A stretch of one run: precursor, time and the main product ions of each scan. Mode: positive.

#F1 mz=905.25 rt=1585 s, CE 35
msms <- data.frame(mzs = c(287.06, 288.13, 299.15, 329.25, 339.23, 353.10, 383.06, 395.17, 413.13, 431.17, 432.19, 449.11, 450.13, 743.12, 744.13, 887.20),
  intensities = c(67, 20, 3, 2, 2, 3, 3, 3, 6, 14, 3, 44, 12, 100, 54, 4))

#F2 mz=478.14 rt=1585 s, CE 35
msms <- data.frame(mzs = c(145.92, 152.96, 162.96, 163.92, 165.07, 177.10, 178.06, 194.92, 196.00, 249.16, 284.15, 285.07, 315.82, 316.96, 332.10, 339.07, 339.99, 340.64, 355.81, 356.98, 357.93, 432.57, 435.48, 443.28, 460.96),
  intensities = c(3, 6, 10, 10, 3, 17, 15, 22, 33, 2, 10, 6, 26, 72, 2, 17, 56, 2, 5, 29, 100, 3, 3, 3, 69))

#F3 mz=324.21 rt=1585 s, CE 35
msms <- data.frame(mzs = c(212.10, 268.11),
  intensities = c(3, 100))

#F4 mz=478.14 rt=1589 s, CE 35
msms <- data.frame(mzs = c(145.08, 152.90, 163.07, 163.93, 164.98, 176.95, 178.90, 194.97, 284.11, 313.11, 315.87, 321.19, 331.08, 339.09, 355.02, 356.45, 357.10, 460.00, 461.19),
  intensities = c(4, 6, 32, 7, 2, 41, 3, 67, 19, 3, 83, 3, 7, 73, 18, 21, 100, 51, 2))

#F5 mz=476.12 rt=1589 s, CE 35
msms <- data.frame(mzs = c(144.99, 163.02, 354.97),
  intensities = c(5, 100, 85))

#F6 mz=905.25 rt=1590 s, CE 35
msms <- data.frame(mzs = c(287.05, 288.16, 299.16, 329.23, 383.13, 413.15, 431.10, 432.16, 449.07, 450.13, 743.12, 744.13),
  intensities = c(72, 12, 2, 3, 3, 3, 8, 3, 28, 6, 100, 39))

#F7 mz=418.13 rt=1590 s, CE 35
msms <- data.frame(mzs = c(133.93, 151.88, 170.00, 332.15, 338.22, 356.13, 366.18, 374.15, 382.10, 399.54, 400.22),
  intensities = c(7, 15, 22, 25, 10, 43, 2, 100, 2, 2, 53))

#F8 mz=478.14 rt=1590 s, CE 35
msms <- data.frame(mzs = c(146.11, 152.99, 163.04, 164.02, 166.28, 176.94, 177.99, 194.99, 196.07, 265.23, 284.09, 285.20, 315.91, 316.90, 331.06, 332.16, 338.32, 339.47, 340.17, 350.16, 355.15, 355.97, 357.14, 358.03, 424.91, 433.06, 461.00, 463.27),
  intensities = c(3, 5, 17, 16, 2, 25, 13, 34, 29, 4, 10, 21, 25, 76, 9, 5, 6, 24, 75, 6, 8, 15, 40, 100, 5, 8, 69, 13))

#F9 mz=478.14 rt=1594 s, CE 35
msms <- data.frame(mzs = c(144.92, 152.99, 162.99, 163.89, 165.07, 177.01, 194.96, 267.01, 284.10, 315.95, 339.11, 355.03, 356.31, 356.99, 441.99, 460.00),
  intensities = c(5, 5, 26, 11, 3, 61, 73, 2, 33, 84, 63, 14, 17, 100, 3, 54))

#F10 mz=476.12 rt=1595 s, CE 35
msms <- data.frame(mzs = c(144.99, 162.96, 337.15, 354.97),
  intensities = c(5, 100, 3, 89))

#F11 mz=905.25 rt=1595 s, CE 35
msms <- data.frame(mzs = c(287.03, 288.13, 289.16, 299.11, 329.27, 330.36, 339.01, 340.34, 353.29, 383.02, 384.23, 396.07, 431.10, 432.17, 449.14, 450.06, 451.19, 743.30, 744.14, 745.20, 888.17),
  intensities = c(88, 59, 12, 5, 3, 2, 2, 4, 3, 2, 2, 3, 12, 8, 24, 39, 10, 46, 100, 93, 4))

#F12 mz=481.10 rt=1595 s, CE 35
msms <- data.frame(mzs = c(333.92, 335.00, 352.13, 463.24),
  intensities = c(2, 2, 100, 7))

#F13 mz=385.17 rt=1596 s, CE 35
msms <- data.frame(mzs = c(114.70, 144.97, 175.07, 176.04, 195.95, 213.02, 223.06, 253.07, 259.08, 264.16, 265.05, 270.16, 276.70, 286.36, 295.15, 303.52, 311.72, 315.80, 325.04, 327.56, 337.29, 340.27, 340.94, 346.52, 349.10, 352.37, 367.04, 376.20),
  intensities = c(8, 5, 14, 9, 4, 6, 26, 75, 8, 15, 5, 22, 6, 5, 11, 5, 5, 5, 4, 7, 4, 5, 6, 6, 11, 18, 100, 24))

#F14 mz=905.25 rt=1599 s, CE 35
msms <- data.frame(mzs = c(287.02, 299.08, 329.20, 383.22, 413.17, 431.15, 449.08, 743.09, 887.03),
  intensities = c(65, 3, 2, 3, 3, 9, 34, 100, 2))

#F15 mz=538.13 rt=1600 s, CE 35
msms <- data.frame(mzs = c(231.07, 306.07, 317.04, 334.00, 409.03, 520.09),
  intensities = c(6, 12, 5, 100, 76, 11))

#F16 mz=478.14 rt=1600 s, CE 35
msms <- data.frame(mzs = c(144.86, 152.97, 162.93, 164.02, 164.88, 176.96, 179.14, 182.09, 195.00, 284.08, 315.79, 336.99, 338.44, 339.05, 354.92, 356.86, 441.78, 460.01),
  intensities = c(5, 10, 14, 3, 3, 57, 3, 4, 72, 24, 77, 5, 8, 55, 15, 100, 3, 48))

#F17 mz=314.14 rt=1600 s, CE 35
msms <- data.frame(mzs = c(134.91, 296.18, 296.84, 305.08),
  intensities = c(24, 24, 100, 3))

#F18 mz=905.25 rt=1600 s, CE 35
msms <- data.frame(mzs = c(287.08, 288.11, 289.11, 299.15, 300.16, 329.25, 330.10, 331.09, 339.07, 354.22, 383.17, 384.10, 396.81, 413.22, 414.09, 415.35, 431.16, 432.13, 433.06, 449.17, 450.16, 451.09, 743.33, 744.16, 745.18, 786.07, 888.43),
  intensities = c(79, 43, 15, 7, 7, 4, 2, 2, 3, 6, 5, 6, 4, 6, 6, 2, 14, 17, 3, 38, 40, 17, 39, 97, 100, 3, 7))

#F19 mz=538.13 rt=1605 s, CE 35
msms <- data.frame(mzs = c(231.00, 306.03, 317.01, 333.95, 409.03, 520.14),
  intensities = c(8, 12, 5, 100, 71, 11))

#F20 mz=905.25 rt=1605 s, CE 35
msms <- data.frame(mzs = c(287.05, 299.13, 329.08, 339.19, 353.07, 383.20, 395.08, 413.20, 431.12, 449.17, 743.11, 887.16),
  intensities = c(67, 6, 5, 3, 4, 4, 3, 7, 16, 47, 100, 4))

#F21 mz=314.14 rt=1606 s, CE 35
msms <- data.frame(mzs = c(134.87, 296.01, 296.76),
  intensities = c(21, 14, 100))

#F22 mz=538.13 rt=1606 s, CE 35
msms <- data.frame(mzs = c(231.04, 232.12, 306.00, 307.08, 317.14, 317.99, 333.99, 334.97, 409.07, 410.03, 521.23),
  intensities = c(5, 6, 9, 11, 5, 5, 60, 100, 39, 84, 17))

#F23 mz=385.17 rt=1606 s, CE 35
msms <- data.frame(mzs = c(114.86, 132.15, 132.80, 162.83, 222.81, 240.96, 252.90, 258.82, 265.25, 270.29, 277.08, 294.94, 305.68, 306.85, 321.09, 324.99, 326.94, 336.03, 338.95, 340.47, 341.25, 342.89, 356.96, 366.92, 369.38, 373.65, 376.00, 378.25),
  intensities = c(4, 3, 2, 5, 20, 2, 100, 7, 2, 3, 3, 19, 2, 3, 2, 3, 2, 3, 5, 7, 3, 3, 3, 40, 3, 4, 4, 4))

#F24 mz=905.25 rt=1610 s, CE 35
msms <- data.frame(mzs = c(287.00, 299.05, 329.09, 339.11, 353.08, 383.12, 395.16, 413.18, 431.16, 449.15, 743.13, 887.09),
  intensities = c(65, 6, 7, 3, 4, 5, 3, 7, 19, 52, 100, 4))

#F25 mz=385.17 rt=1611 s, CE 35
msms <- data.frame(mzs = c(132.77, 144.97, 162.87, 213.18, 222.86, 252.89, 258.62, 270.06, 288.50, 294.98, 320.79, 323.48, 325.13, 339.09, 341.14, 343.78, 367.06, 368.08, 373.10, 374.00, 376.14),
  intensities = c(3, 4, 8, 2, 14, 100, 3, 4, 2, 15, 2, 2, 6, 2, 4, 3, 25, 2, 5, 4, 3))

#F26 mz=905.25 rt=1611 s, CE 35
msms <- data.frame(mzs = c(287.04, 288.00, 299.04, 300.07, 329.06, 339.21, 353.03, 383.15, 395.20, 413.15, 414.12, 431.14, 432.13, 449.12, 450.10, 743.13, 744.13, 887.15, 888.17),
  intensities = c(73, 13, 10, 2, 8, 5, 7, 7, 6, 12, 3, 24, 7, 71, 16, 100, 43, 7, 3))

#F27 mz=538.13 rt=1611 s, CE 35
msms <- data.frame(mzs = c(230.99, 306.05, 317.13, 334.07, 409.10, 520.14),
  intensities = c(6, 12, 5, 100, 70, 13))

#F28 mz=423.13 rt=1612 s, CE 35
msms <- data.frame(mzs = c(178.98, 196.79, 260.05, 275.03, 283.28, 289.57, 291.10, 307.26, 310.50, 317.87, 331.61, 349.45, 358.17, 358.80, 362.47, 365.22, 371.45, 373.61, 377.13, 387.32, 394.53, 398.82, 405.08, 406.39, 410.58, 413.55, 414.62, 415.98),
  intensities = c(35, 27, 16, 34, 32, 22, 27, 20, 17, 38, 67, 16, 53, 70, 20, 19, 26, 29, 36, 40, 17, 22, 83, 38, 38, 100, 16, 67))

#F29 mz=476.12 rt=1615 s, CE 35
msms <- data.frame(mzs = c(144.96, 162.92, 354.99),
  intensities = c(4, 100, 83))

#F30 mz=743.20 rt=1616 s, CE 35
msms <- data.frame(mzs = c(287.01, 413.07, 431.21, 449.06, 581.16),
  intensities = c(100, 3, 5, 39, 39))

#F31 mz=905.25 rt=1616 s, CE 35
msms <- data.frame(mzs = c(287.04, 288.14, 299.00, 300.15, 311.15, 329.12, 339.11, 353.18, 354.16, 367.20, 383.16, 384.17, 395.16, 413.10, 414.24, 431.09, 432.13, 449.13, 450.23, 743.14, 744.17, 887.05, 888.15),
  intensities = c(64, 14, 17, 3, 2, 11, 5, 9, 3, 4, 14, 2, 8, 15, 3, 39, 5, 100, 25, 86, 39, 9, 4))

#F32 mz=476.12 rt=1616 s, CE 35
msms <- data.frame(mzs = c(144.95, 145.93, 162.90, 163.90, 354.89, 356.00),
  intensities = c(5, 3, 95, 69, 39, 100))

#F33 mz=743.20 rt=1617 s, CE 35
msms <- data.frame(mzs = c(287.03, 288.15, 431.14, 449.09, 450.13, 581.10, 582.18),
  intensities = c(100, 17, 7, 32, 7, 32, 12))

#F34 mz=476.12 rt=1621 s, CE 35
msms <- data.frame(mzs = c(144.97, 162.95, 354.89),
  intensities = c(4, 100, 86))

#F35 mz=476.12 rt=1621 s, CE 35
msms <- data.frame(mzs = c(144.82, 145.92, 162.91, 163.92, 354.92, 355.91),
  intensities = c(3, 3, 100, 69, 40, 100))

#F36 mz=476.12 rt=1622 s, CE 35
msms <- data.frame(mzs = c(145.01, 152.89, 162.91, 163.91, 164.96, 177.02, 195.00, 284.13, 315.82, 339.01, 354.98, 356.12, 357.08, 459.93),
  intensities = c(5, 5, 65, 19, 8, 26, 53, 22, 58, 51, 38, 32, 100, 38))

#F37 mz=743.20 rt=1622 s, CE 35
msms <- data.frame(mzs = c(287.02, 383.18, 413.09, 431.17, 449.13, 581.17),
  intensities = c(100, 2, 3, 7, 34, 38))

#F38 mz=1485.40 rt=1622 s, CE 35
msms <- data.frame(mzs = c(447.14, 555.23, 573.19, 735.23, 743.21, 867.25, 897.20, 1029.15, 1191.23, 1323.20, 1353.26),
  intensities = c(5, 2, 50, 6, 2, 5, 16, 100, 3, 4, 10))

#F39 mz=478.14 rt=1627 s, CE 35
msms <- data.frame(mzs = c(144.94, 153.01, 162.98, 176.92, 194.92, 284.06, 315.87, 339.04, 355.07, 356.22, 357.04, 459.95),
  intensities = c(2, 7, 6, 22, 74, 31, 100, 12, 3, 3, 19, 8))

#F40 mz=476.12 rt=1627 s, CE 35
msms <- data.frame(mzs = c(144.94, 162.88, 354.94),
  intensities = c(5, 100, 91))

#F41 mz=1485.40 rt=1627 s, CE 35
msms <- data.frame(mzs = c(447.07, 545.21, 573.13, 735.19, 743.08, 867.15, 897.12, 1029.16, 1191.27, 1323.22, 1353.22),
  intensities = c(4, 3, 58, 7, 2, 8, 18, 100, 2, 4, 8))

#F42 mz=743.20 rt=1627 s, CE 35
msms <- data.frame(mzs = c(287.05, 353.16, 383.04, 413.19, 431.17, 449.07, 581.15),
  intensities = c(100, 2, 4, 4, 9, 44, 38))

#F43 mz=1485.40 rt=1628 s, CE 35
msms <- data.frame(mzs = c(447.11, 573.10, 574.12, 735.20, 743.21, 867.09, 897.12, 898.30, 1029.14, 1030.15, 1191.10, 1323.26, 1353.22, 1354.12),
  intensities = c(4, 47, 6, 6, 3, 4, 14, 2, 100, 23, 2, 4, 9, 3))

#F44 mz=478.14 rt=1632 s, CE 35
msms <- data.frame(mzs = c(144.90, 153.02, 162.90, 176.96, 179.07, 194.94, 284.11, 315.86, 338.96, 356.12, 356.99, 460.01),
  intensities = c(2, 9, 3, 17, 2, 77, 27, 100, 12, 3, 16, 8))

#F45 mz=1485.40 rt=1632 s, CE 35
msms <- data.frame(mzs = c(447.22, 573.13, 735.11, 743.19, 867.23, 897.13, 1029.10, 1191.29, 1323.24, 1353.33, 1485.23),
  intensities = c(5, 59, 7, 3, 7, 16, 100, 4, 5, 8, 2))

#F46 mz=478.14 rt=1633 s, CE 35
msms <- data.frame(mzs = c(144.87, 152.96, 154.09, 176.99, 178.08, 179.09, 180.06, 194.95, 195.98, 284.12, 285.12, 315.87, 316.95, 339.26, 340.11, 356.79, 357.95, 413.74, 460.05, 460.98),
  intensities = c(2, 9, 3, 18, 16, 2, 2, 59, 58, 25, 20, 66, 100, 6, 14, 11, 15, 3, 4, 15))

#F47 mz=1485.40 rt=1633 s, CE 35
msms <- data.frame(mzs = c(447.14, 573.14, 574.24, 735.13, 743.17, 867.15, 897.09, 898.17, 1029.15, 1030.26, 1191.17, 1323.17, 1353.21, 1354.25),
  intensities = c(4, 50, 7, 5, 3, 5, 13, 3, 100, 22, 3, 4, 10, 3))

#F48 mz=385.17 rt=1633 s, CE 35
msms <- data.frame(mzs = c(115.01, 133.02, 144.90, 171.02, 176.11, 213.06, 222.88, 243.11, 252.96, 257.91, 258.84, 267.05, 276.99, 291.39, 295.03, 295.95, 303.27, 306.32, 310.14, 315.55, 327.24, 328.78, 349.14, 357.34, 363.97, 366.81, 373.76, 375.82),
  intensities = c(8, 8, 12, 4, 9, 14, 28, 4, 100, 4, 4, 5, 9, 13, 29, 4, 5, 4, 4, 8, 7, 7, 17, 13, 5, 46, 5, 21))

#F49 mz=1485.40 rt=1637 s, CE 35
msms <- data.frame(mzs = c(447.11, 555.10, 573.11, 574.20, 735.12, 743.06, 867.12, 897.13, 898.15, 1029.13, 1030.18, 1191.24, 1323.19, 1353.19, 1354.10),
  intensities = c(4, 3, 56, 8, 6, 2, 6, 16, 5, 100, 23, 3, 5, 9, 3))

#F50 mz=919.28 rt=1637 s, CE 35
msms <- data.frame(mzs = c(287.17, 299.29, 315.17, 317.00, 377.57, 448.91, 479.35, 578.87, 674.14, 702.07, 755.18, 757.35, 771.36, 772.81, 800.17, 841.74, 855.22, 883.89, 884.50, 901.11),
  intensities = c(23, 12, 6, 10, 2, 7, 5, 8, 13, 26, 8, 14, 3, 25, 2, 16, 14, 13, 31, 100))

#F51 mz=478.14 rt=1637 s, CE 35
msms <- data.frame(mzs = c(144.87, 146.95, 153.04, 154.08, 162.97, 177.03, 178.09, 179.94, 195.02, 195.97, 211.84, 223.28, 250.14, 284.02, 285.07, 315.94, 316.87, 331.67, 332.31, 339.17, 340.11, 357.07, 357.96, 404.17, 415.26, 420.78, 460.48, 461.14),
  intensities = c(3, 4, 6, 3, 3, 24, 17, 3, 65, 65, 3, 2, 2, 31, 28, 70, 100, 2, 6, 11, 18, 10, 25, 4, 4, 2, 7, 20))

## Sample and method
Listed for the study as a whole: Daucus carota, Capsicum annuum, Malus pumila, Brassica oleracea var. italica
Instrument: LTQ-FT (Thermo Fisher Scientific)
Run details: tissue: root; organism: Daucus carota; isolate: KDRI2022_SE62_KP004
Study: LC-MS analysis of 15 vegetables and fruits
